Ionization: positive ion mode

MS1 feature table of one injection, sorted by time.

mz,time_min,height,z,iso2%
500.397,17.06,8.0e1,-,-
480.421,17.06,1.6e2,-,-
441.364,17.06,1.6e2,-,-
568.566,17.06,1.5e2,-,-
530.435,17.06,1.4e2,-,-
338.621,17.06,1.4e2,-,-
407.331,17.06,1.2e2,-,-
701.572,17.06,1.1e2,-,-
474.374,17.06,1.0e2,-,-
436.374,17.06,1.0e2,-,-
406.324,17.06,9.5e1,-,-
367.304,17.06,9.0e1,-,-
408.345,17.06,8.0e1,-,-
384.339,17.06,7.9e1,-,-
732.561,17.06,7.3e1,-,-
420.341,17.06,5.8e1,-,-
555.559,17.06,5.5e1,-,-
413.372,17.06,5.2e1,-,-
611.519,17.07,1.7e2,-,-
629.521,17.07,1.7e2,-,-
631.530,17.07,1.7e2,-,-
625.519,17.07,1.6e2,-,-
673.566,17.07,1.6e2,-,-
490.409,17.07,1.4e2,-,-
476.397,17.07,1.4e2,-,-
464.398,17.07,1.3e2,-,-
448.361,17.07,1.1e2,-,-
699.584,17.07,1.1e2,-,-
406.319,17.07,1.0e2,-,-
322.302,17.07,9.3e1,-,-
392.297,17.07,8.8e1,-,-
498.486,17.07,8.6e1,-,-
709.602,17.07,7.9e1,-,-
226.178,17.07,7.5e1,-,-
660.489,17.07,7.0e1,-,-
427.386,17.07,7.0e1,-,-
434.355,17.07,6.8e1,-,-
702.669,17.07,6.6e1,-,-
922.714,17.07,5.6e1,-,-
484.485,17.07,5.3e1,-,-
642.545,17.08,1.6e2,-,-
627.518,17.08,1.6e2,-,-
643.534,17.08,1.6e2,-,-
670.569,17.08,1.6e2,-,-
453.400,17.08,1.4e2,-,-
568.463,17.08,1.4e2,-,-
652.621,17.08,1.4e2,-,-
431.331,17.08,1.3e2,-,-
512.499,17.08,1.3e2,-,-
711.595,17.08,9.0e1,-,-
704.518,17.08,5.6e1,-,-
935.736,17.08,5.1e1,-,-
911.742,17.08,4.9e1,-,-
870.709,17.08,4.6e1,-,-
647.562,17.09,1.7e2,-,-
498.394,17.09,1.7e2,-,-
541.446,17.09,1.6e2,-,-
312.321,17.09,1.5e2,-,-
466.407,17.09,1.4e2,-,-
478.412,17.09,1.3e2,-,-
669.558,17.09,1.2e2,-,-
697.575,17.09,1.2e2,-,-
746.564,17.09,1.2e2,-,-
595.584,17.09,1.2e2,-,-
488.389,17.09,1.1e2,-,-
457.343,17.09,1.1e2,-,-
724.604,17.09,8.8e1,-,-
426.380,17.09,6.8e1,-,-
495.356,17.09,6.6e1,-,-
833.642,17.09,5.6e1,-,-
456.432,17.09,5.6e1,-,-
662.621,17.10,1.7e2,-,-
674.629,17.10,1.1e2,-,-
481.339,17.10,1.0e2,-,-
427.297,17.10,7.5e1,-,-
665.650,17.10,6.6e1,-,-
541.535,17.10,6.1e1,-,-
492.421,17.11,1.5e2,-,-
443.331,17.11,1.4e2,-,-
712.608,17.11,1.2e2,-,-
462.382,17.11,1.1e2,-,-
481.331,17.11,9.2e1,-,-
383.330,17.11,9.1e1,-,-
740.623,17.11,8.5e1,-,-
408.350,17.11,8.4e1,-,-
460.362,17.11,8.1e1,-,-
409.345,17.11,8.1e1,-,-
470.440,17.11,8.1e1,-,-
413.274,17.11,6.8e1,-,-
788.599,17.11,6.3e1,-,-
832.230,17.11,6.3e1,-,-
510.387,17.11,5.9e1,-,-
934.713,17.11,5.5e1,-,-
430.323,17.11,5.3e1,-,-
702.541,17.11,1.4e2,-,-
516.419,17.11,1.3e2,-,-
381.314,17.11,1.3e2,-,-
366.311,17.11,1.2e2,-,-
638.645,17.11,1.1e2,-,-
713.593,17.11,9.7e1,-,-
